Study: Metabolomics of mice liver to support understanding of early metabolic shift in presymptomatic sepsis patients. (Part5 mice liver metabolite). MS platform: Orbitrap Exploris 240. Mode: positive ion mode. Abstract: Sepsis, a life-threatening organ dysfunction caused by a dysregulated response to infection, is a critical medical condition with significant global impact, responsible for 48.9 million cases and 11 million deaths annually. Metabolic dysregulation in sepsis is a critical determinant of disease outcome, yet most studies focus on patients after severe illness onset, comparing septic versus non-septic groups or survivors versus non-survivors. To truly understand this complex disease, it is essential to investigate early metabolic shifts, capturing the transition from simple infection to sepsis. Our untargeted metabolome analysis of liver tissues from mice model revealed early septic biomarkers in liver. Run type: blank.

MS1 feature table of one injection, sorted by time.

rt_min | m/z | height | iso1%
11.66 | 272.258 | 2.0e5 | -
11.66 | 700.262 | 1.4e5 | -
11.66 | 144.066 | 8.2e4 | -
11.66 | 336.326 | 7.8e4 | -
11.66 | 168.102 | 7.5e4 | -
11.66 | 556.442 | 6.5e4 | -
11.66 | 190.988 | 5.8e4 | -
11.67 | 337.235 | 7.6e4 | -
11.67 | 103.050 | 6.8e4 | -
11.67 | 565.855 | 6.0e4 | -
11.68 | 507.793 | 2.9e5 | -
11.68 | 521.772 | 2.6e5 | -
11.68 | 471.796 | 2.4e5 | -
11.68 | 747.567 | 1.0e5 | -
11.68 | 175.090 | 9.7e4 | -
11.68 | 143.070 | 9.1e4 | -
11.68 | 331.889 | 9.0e4 | -
11.68 | 193.970 | 8.1e4 | -
11.68 | 129.091 | 7.7e4 | -
11.68 | 287.269 | 5.8e4 | -
11.69 | 364.834 | 1.0e5 | -
11.69 | 529.332 | 7.9e4 | -
11.69 | 241.180 | 7.7e4 | -
11.69 | 127.075 | 6.4e4 | -
11.69 | 365.303 | 6.3e4 | -
11.69 | 347.125 | 5.8e4 | -
11.71 | 213.160 | 7.3e4 | -
11.71 | 246.178 | 7.0e4 | -
11.71 | 617.385 | 6.9e4 | -
11.71 | 684.203 | 6.0e4 | -
11.72 | 340.358 | 2.2e5 | -
11.72 | 543.842 | 9.7e4 | -
11.72 | 111.080 | 8.2e4 | -
11.72 | 183.138 | 8.1e4 | -
11.72 | 716.437 | 7.6e4 | -
11.72 | 185.154 | 7.2e4 | -
11.73 | 702.537 | 3.9e5 | 34
11.73 | 350.947 | 7.9e4 | -
11.73 | 125.032 | 7.1e4 | -
11.73 | 109.065 | 6.4e4 | -
11.74 | 393.298 | 2.9e5 | -
11.74 | 537.149 | 1.4e5 | -
11.74 | 402.358 | 1.2e5 | -
11.74 | 270.316 | 1.1e5 | -
11.74 | 388.342 | 1.0e5 | -
11.74 | 129.055 | 9.6e4 | -
11.74 | 244.227 | 7.6e4 | -
11.74 | 579.361 | 7.6e4 | -
11.74 | 70.073 | 7.1e4 | -
11.74 | 496.421 | 6.4e4 | -
11.75 | 371.101 | 3.7e5 | 33
11.75 | 703.575 | 3.0e5 | 44
11.75 | 434.853 | 7.9e4 | -
11.75 | 491.309 | 7.7e4 | -
11.75 | 760.464 | 7.0e4 | -
11.75 | 154.123 | 5.8e4 | -
11.76 | 282.883 | 1.0e5 | -
11.76 | 200.165 | 6.0e4 | -
11.77 | 144.983 | 6.3e4 | -
11.78 | 297.279 | 1.0e5 | -
11.78 | 311.164 | 8.5e4 | -
11.78 | 483.816 | 7.7e4 | -
11.78 | 422.311 | 7.7e4 | -
11.78 | 291.195 | 7.3e4 | -
11.79 | 309.241 | 6.6e4 | -
11.79 | 672.411 | 6.3e4 | -
11.80 | 649.304 | 9.7e4 | -
11.82 | 369.384 | 2.0e5 | -
11.82 | 209.190 | 8.7e4 | -
11.82 | 172.170 | 7.6e4 | -
11.82 | 284.267 | 6.2e4 | -
11.83 | 679.341 | 9.1e4 | -
11.83 | 469.296 | 8.8e4 | -
11.83 | 223.169 | 8.3e4 | -
11.83 | 197.154 | 8.2e4 | -
11.83 | 518.813 | 7.0e4 | -
11.83 | 774.557 | 7.0e4 | -
11.83 | 503.799 | 6.7e4 | -
11.83 | 184.133 | 5.3e4 | -
11.84 | 271.206 | 1.2e5 | -
11.84 | 543.842 | 8.8e4 | -
11.84 | 189.112 | 7.8e4 | -
11.84 | 380.337 | 7.6e4 | -
11.84 | 343.296 | 7.5e4 | -
11.84 | 369.429 | 6.4e4 | -
11.84 | 591.496 | 5.6e4 | -
11.84 | 143.107 | 5.2e4 | -
11.85 | 136.990 | 7.9e4 | -
11.85 | 123.055 | 6.3e4 | -
11.85 | 85.101 | 6.1e4 | -
11.85 | 246.863 | 6.0e4 | -
11.86 | 448.350 | 7.1e4 | -
11.86 | 67.054 | 6.2e4 | -
11.86 | 566.550 | 5.9e4 | -
11.87 | 477.301 | 9.5e4 | -
11.87 | 579.362 | 8.5e4 | -
11.87 | 617.384 | 8.3e4 | -
11.87 | 199.133 | 7.2e4 | -
11.87 | 528.768 | 7.1e4 | -
11.87 | 230.183 | 6.2e4 | -
11.88 | 730.531 | 1.0e5 | -
11.88 | 127.112 | 7.7e4 | -
11.88 | 143.070 | 7.3e4 | -
11.88 | 150.112 | 6.9e4 | -
11.88 | 440.268 | 6.4e4 | -
11.89 | 103.050 | 8.6e4 | -
11.89 | 595.371 | 6.5e4 | -
11.90 | 444.405 | 9.6e4 | -
11.90 | 600.698 | 7.3e4 | -
11.90 | 347.125 | 6.7e4 | -
11.90 | 328.012 | 6.4e4 | -
11.90 | 565.855 | 6.4e4 | -
11.91 | 377.229 | 2.5e5 | -
11.91 | 427.378 | 2.4e5 | 29
11.91 | 686.505 | 1.6e5 | -
11.91 | 270.279 | 1.4e5 | -
11.91 | 348.275 | 1.3e5 | -
11.91 | 249.206 | 7.9e4 | -
11.91 | 415.211 | 7.8e4 | -
11.91 | 632.277 | 5.8e4 | -
11.92 | 255.158 | 7.5e4 | -
11.92 | 365.303 | 7.3e4 | -
11.92 | 127.075 | 6.5e4 | -
11.92 | 195.101 | 6.1e4 | -
11.94 | 111.080 | 7.2e4 | -
11.94 | 469.329 | 6.7e4 | -
11.94 | 193.144 | 6.6e4 | -
11.95 | 642.479 | 2.2e5 | 39
11.95 | 521.773 | 1.9e5 | -
11.95 | 517.779 | 9.2e4 | -
11.95 | 297.242 | 8.4e4 | -
11.95 | 380.301 | 8.0e4 | -
11.95 | 495.224 | 8.0e4 | -
11.95 | 303.253 | 7.2e4 | -
11.95 | 313.178 | 6.2e4 | -
11.95 | 88.087 | 5.8e4 | -
11.96 | 537.463 | 1.4e5 | -
11.96 | 142.086 | 7.8e4 | -
11.96 | 139.075 | 6.9e4 | -
11.96 | 144.983 | 6.6e4 | -
11.96 | 190.988 | 5.6e4 | -
11.97 | 449.360 | 1.1e5 | -
11.97 | 331.889 | 8.2e4 | -
11.97 | 244.191 | 7.4e4 | -
11.97 | 114.055 | 6.2e4 | -
11.98 | 200.165 | 8.7e4 | -
11.98 | 139.112 | 8.3e4 | -
11.98 | 119.085 | 7.2e4 | -
11.98 | 168.102 | 6.8e4 | -
11.98 | 213.160 | 6.6e4 | -
11.98 | 282.204 | 6.4e4 | -
11.98 | 215.126 | 6.2e4 | -
11.99 | 300.290 | 3.9e5 | 21
11.99 | 388.394 | 2.7e5 | 34
11.99 | 322.272 | 8.5e4 | -
11.99 | 253.180 | 6.8e4 | -
11.99 | 183.174 | 6.7e4 | -
11.99 | 287.269 | 6.2e4 | -
11.99 | 207.159 | 5.2e4 | -
12.00 | 533.280 | 1.6e5 | -
12.00 | 89.071 | 7.4e4 | -
12.00 | 237.221 | 7.1e4 | -
12.00 | 343.296 | 6.9e4 | -
12.00 | 395.356 | 6.3e4 | -
12.00 | 556.442 | 6.2e4 | -
12.00 | 366.373 | 6.1e4 | -
12.00 | 369.429 | 5.6e4 | -
12.01 | 598.453 | 3.2e5 | 36
12.01 | 624.237 | 7.1e4 | -
12.01 | 185.154 | 6.1e4 | -
12.02 | 103.075 | 7.8e4 | -
12.03 | 143.107 | 6.2e4 | -
12.05 | 267.195 | 7.6e4 | -
12.05 | 319.284 | 7.3e4 | -
12.05 | 111.080 | 6.9e4 | -
12.05 | 528.768 | 6.6e4 | -
12.05 | 187.096 | 6.4e4 | -
12.05 | 88.022 | 6.1e4 | -
12.06 | 244.227 | 8.1e4 | -
12.06 | 532.710 | 6.7e4 | -
12.06 | 153.127 | 6.1e4 | -
12.07 | 420.319 | 9.8e4 | -
12.07 | 670.233 | 7.4e4 | -
12.08 | 746.562 | 1.3e5 | -
12.08 | 587.868 | 8.0e4 | -
12.08 | 591.496 | 5.7e4 | -
12.08 | 760.224 | 5.7e4 | -
12.08 | 446.802 | 5.2e4 | -
12.09 | 554.429 | 2.9e5 | 35
12.09 | 579.361 | 7.2e4 | -
12.09 | 430.389 | 5.2e4 | -
12.10 | 267.230 | 9.0e4 | -
12.10 | 246.863 | 7.1e4 | -
12.10 | 193.970 | 6.7e4 | -
12.11 | 388.342 | 1.5e5 | -
12.11 | 168.102 | 8.5e4 | -
12.11 | 136.989 | 6.4e4 | -
12.11 | 253.946 | 6.3e4 | -
12.11 | 359.243 | 6.2e4 | -
12.11 | 148.097 | 5.7e4 | -
